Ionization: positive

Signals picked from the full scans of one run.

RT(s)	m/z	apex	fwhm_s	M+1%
955	664.618	3.9e1	7	-
955	494.430	3.0e1	13	-
955	639.607	2.2e1	3	-
955	514.495	1.7e1	5	-
955	594.556	8.2e1	11	47
955	591.521	3.8e1	6	-
955	146.987	2.7e1	4	-
955	521.461	2.2e1	5	-
955	927.183	2.2e1	9	-
955	570.551	2.1e1	5	-
956	578.520	9.1e1	17	48
956	518.431	2.6e1	4	-
956	441.290	8.2e1	13	28
956	634.581	6.7e1	24	54
956	532.456	2.4e1	5	-
956	691.630	1.7e1	7	-
957	602.523	5.7e1	22	-
957	596.576	5.4e1	6	-
957	508.457	4.5e1	5	41
957	662.606	4.3e1	3	-
957	581.547	4.2e1	5	-
957	938.500	2.2e1	4	-
957	645.580	2.0e1	5	-
957	436.312	1.7e1	5	-
957	574.495	4.9e1	13	-
957	605.541	4.5e1	3	-
957	692.652	3.1e1	3	-
957	579.236	2.2e1	3	-
957	689.609	2.2e1	6	-
958	576.513	7.1e1	7	-
958	524.481	5.9e1	8	55
958	646.583	5.5e1	5	-
958	676.631	4.9e1	7	-
958	658.579	4.5e1	11	-
958	512.478	4.0e1	5	-
958	569.540	3.3e1	5	-
958	672.593	3.2e1	4	-
958	580.543	9.0e1	30	-
958	141.968	8.0e1	6	-
958	611.435	3.2e1	5	-
